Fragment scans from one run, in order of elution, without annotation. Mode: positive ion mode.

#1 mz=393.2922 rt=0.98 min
#Peak m/z,intensity
267.1351,21
279.2085,38
283.0859,29
308.9392,39
310.1811,41
311.1701,48
311.2010,23
337.1913,24
351.0820,27
363.8218,46
366.9574,11
393.2969,100

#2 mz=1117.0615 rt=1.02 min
#Peak m/z,intensity
191.1744,43
192.0221,25
194.0368,100
194.0664,31
195.1010,20
196.0379,43
221.9836,34
789.9987,33
797.6063,45
858.6089,31
880.1779,36
880.3136,29
883.4550,30
906.6605,27
944.0204,23
1025.9966,20
1072.1902,35
1115.3995,20

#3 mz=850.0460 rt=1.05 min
#Peak m/z,intensity
132.9846,47
245.9357,73
319.9324,18
451.9490,49
564.0003,38
609.3157,37
675.9810,38
676.9895,21
679.7135,32
703.5922,5
733.7099,47
808.0089,69
808.3684,23
808.9791,32
811.3675,20
850.0565,100

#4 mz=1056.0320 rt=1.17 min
#Peak m/z,intensity
132.1145,21
294.9296,35
305.2489,16
440.8642,25
695.9988,39
889.8607,27
897.2130,25
938.6514,22
942.0110,27
943.9819,100
944.9999,26
945.0660,30
945.9820,19
980.7636,21
1052.0365,21
1053.0042,21
1053.9479,24
1054.0367,32

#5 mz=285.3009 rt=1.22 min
#Peak m/z,intensity
115.0727,97
158.9743,79
159.1122,92
168.0453,74
172.0278,100
213.0080,74
215.1975,100
239.0711,71
261.0602,92
263.9016,34
265.0462,82

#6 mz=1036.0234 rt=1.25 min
#Peak m/z,intensity
175.0294,44
261.2144,5
362.9232,44
402.6646,47
407.8844,53
684.9693,22
753.6525,31
774.8148,45
874.0944,28
894.6897,32
904.7214,10
922.0038,9
944.0272,100
945.0044,27
946.0005,23
946.5571,21
1008.4299,6

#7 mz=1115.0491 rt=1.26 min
#Peak m/z,intensity
96.8564,30
139.9782,22
149.0070,30
194.0370,100
195.0426,23
196.0299,43
198.0560,20
198.1119,32
219.0308,21
595.6352,30
731.0993,42
913.2578,29
960.0200,24
971.9845,34
1001.9050,23
1015.4506,21
1021.3709,35
1066.9677,20

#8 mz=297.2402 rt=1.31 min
#Peak m/z,intensity
167.9165,28
168.1743,9
174.9848,28
183.2309,16
190.0051,43
198.9134,25
213.9290,20
225.7680,20
239.2379,67
255.2778,27
257.2515,100
259.2548,16

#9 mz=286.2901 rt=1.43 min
#Peak m/z,intensity
167.9678,89
175.0346,45
180.0818,68
188.1211,42
215.0061,63
216.0073,48
227.0512,86
229.2045,68
229.8824,100
230.2352,60
247.8851,40
252.9604,23
269.2873,66
271.2028,51
276.9039,52
286.2863,51

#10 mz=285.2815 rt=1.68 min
#Peak m/z,intensity
95.0451,67
111.1144,100
118.0934,60
126.9395,49
129.0925,54
136.9415,70
153.1257,70
190.8639,64
194.9428,75
195.0122,61
220.9510,60
225.0336,73
233.0651,42
240.9163,63
244.0560,46
251.0952,52
265.2503,46
267.1547,55

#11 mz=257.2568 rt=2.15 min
#Peak m/z,intensity
93.0666,100
125.0357,65
143.1270,84
182.2041,32
199.1602,75
202.9834,67
204.7720,29
207.0461,73
213.9205,49
219.2193,84
233.0377,48
239.1617,68
241.1261,54
255.1824,48
257.2567,70

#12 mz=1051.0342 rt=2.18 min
#Peak m/z,intensity
114.1000,51
128.8937,43
129.0530,100
678.0296,62
737.7115,28
748.0464,29
777.7347,35
790.6080,57
811.0445,38
816.9785,29
850.2280,27
875.2357,27
875.3004,46
943.9862,31
955.5717,34
994.9882,34
999.1709,24
1003.9523,26

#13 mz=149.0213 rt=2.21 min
#Peak m/z,intensity
122.1005,49
130.0090,100

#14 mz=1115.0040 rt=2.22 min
#Peak m/z,intensity
145.0316,15
161.1579,19
187.0809,18
192.0194,15
194.0367,100
194.0620,25
195.0400,19
196.0337,27
211.9993,12
339.1695,20
673.0323,23
775.8784,14
776.8535,13
826.9490,14
917.3492,19
933.0317,15
943.9943,23
1028.3931,17

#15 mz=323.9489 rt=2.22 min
#Peak m/z,intensity
215.2047,34
232.8344,29
253.9293,49
258.8898,42
267.2734,28
276.0710,28
284.9289,20
285.2791,100
286.2764,34
288.2479,21
301.0256,38
303.2895,31
322.1769,26

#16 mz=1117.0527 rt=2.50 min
#Peak m/z,intensity
194.0325,100
194.0635,25
195.0314,56
195.1369,45
196.0323,29
197.0386,45
212.0164,42
250.1253,45
258.9727,32
385.8816,26
423.9456,45
627.7101,38
794.1893,25
860.5610,40
1028.9784,42
1038.0619,45
1066.2788,71
1111.5833,26

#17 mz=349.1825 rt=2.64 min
#Peak m/z,intensity
95.0547,69
150.9844,74
182.8568,37
202.0664,71
229.1684,56
251.2713,40
257.8987,79
302.8980,79
306.0484,34
309.1556,66
312.0361,29
327.1530,33
329.1809,73
332.0009,60
342.8889,49
349.1775,100

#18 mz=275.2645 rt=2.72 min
#Peak m/z,intensity
81.9312,6
134.1013,52
147.0742,13
161.0317,49
163.2065,14
180.8807,49
187.1109,36
189.0443,50
194.0388,48
216.9291,27
233.9979,34
237.9013,30
249.0921,19
249.9622,43
254.9030,44
273.1582,100

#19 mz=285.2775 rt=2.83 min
#Peak m/z,intensity
121.1028,68
130.0589,56
139.0928,70
145.1034,77
163.1480,72
174.9532,60
237.1810,28
244.9264,84
246.9876,44
255.8403,25
259.9082,54
267.0863,56
283.1093,40
283.1461,100
283.2699,81

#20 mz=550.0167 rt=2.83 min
#Peak m/z,intensity
166.0280,41
229.9247,27
321.8307,36
400.8434,35
458.3990,35
463.0211,35
508.9723,41
508.9875,33
508.9969,47
510.0099,35
510.5129,33
517.0073,36
518.5366,50
518.9080,58
527.0001,100
527.4858,30
528.4862,37
548.2128,34

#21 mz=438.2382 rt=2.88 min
#Peak m/z,intensity
141.9519,59
144.1015,80
183.9151,59
244.0775,58
265.0429,73
309.1312,85
326.1577,59
329.1486,71
333.3392,59
353.2049,76
356.3771,68
373.9876,75
394.1674,75
397.1971,63
398.2162,61
435.2253,100
435.8644,76
436.2173,54

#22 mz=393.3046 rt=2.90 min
#Peak m/z,intensity
107.9658,22
149.0314,22
152.0859,26
186.9612,25
191.9063,23
221.8650,19
245.0726,23
281.1687,21
291.0802,20
309.1452,24
311.1622,17
313.1506,17
329.0800,23
329.1775,19
332.2220,22
347.1823,20
370.1982,23
393.3033,100

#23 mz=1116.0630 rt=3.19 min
#Peak m/z,intensity
192.9130,29
194.0336,100
194.0580,38
196.0322,32
196.1355,22
424.8224,17
450.1644,29
540.8813,20
556.7324,16
681.9802,15
746.3067,25
872.0850,25
920.4286,20
921.0198,22
993.5142,19
1001.9429,16
1036.2054,18
1054.6566,19

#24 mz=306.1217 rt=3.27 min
#Peak m/z,intensity
189.0685,21
197.9243,19
203.0908,21
215.1489,24
222.9501,25
238.8556,22
238.8833,41
242.1365,24
249.1545,35
258.8639,22
264.2017,20
265.0718,31
281.9058,14
286.9189,17
290.8900,26
306.1222,100

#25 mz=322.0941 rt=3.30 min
#Peak m/z,intensity
192.0303,61
199.9887,92
208.9350,84
237.9593,90
265.2436,67
266.8360,100
279.9697,29
280.2326,71
280.9120,67
280.9353,35
290.9683,61
298.9797,84
301.8263,67

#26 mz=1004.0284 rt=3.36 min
#Peak m/z,intensity
327.2286,41
331.2225,39
518.9802,29
563.9621,48
643.8339,33
674.7817,45
714.8521,40
770.4264,49
832.8197,31
862.3824,41
872.7428,36
885.2936,45
898.9531,41
910.0850,41
943.9963,100
944.9514,48
945.0283,46
972.4807,45

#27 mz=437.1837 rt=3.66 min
#Peak m/z,intensity
250.1039,88
258.1708,100
271.0593,43
277.9908,78
291.1147,55
314.1900,84
319.7976,80
329.2069,39
330.1781,71
344.0024,41
346.2003,73
397.1939,78
423.2673,80

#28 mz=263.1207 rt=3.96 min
#Peak m/z,intensity
111.9417,33
114.9554,31
133.9601,46
176.9180,19
178.9523,26
180.8806,4
200.0900,31
202.0439,33
221.9806,29
224.0085,36
231.8674,11
241.8769,11
248.1044,15
261.1140,100

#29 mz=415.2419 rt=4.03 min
#Peak m/z,intensity
105.0724,39
169.0444,24
288.9202,37
302.1480,46
309.0546,23
317.0157,45
317.1538,24
321.8916,15
359.2473,32
373.0235,36
394.8313,46
395.2067,21
413.2675,100
415.2384,36

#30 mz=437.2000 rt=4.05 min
#Peak m/z,intensity
78.0493,35
99.0487,29
133.9793,24
193.0762,27
204.1807,22
209.0768,23
319.8364,18
325.2070,21
366.7252,18
368.0286,36
376.9122,22
398.1134,24
415.0965,33
415.7125,41
417.0677,22
425.1958,35
435.2340,29
437.1936,100

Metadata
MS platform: maXis
Study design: Coral-associated Pseudoalteromonas isolate from Montastraea annularis was profiled by mass spectrometry.
Run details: method: maXis instrument; run type: medium control
Dataset: Coral microbial isolate PF 2ta6
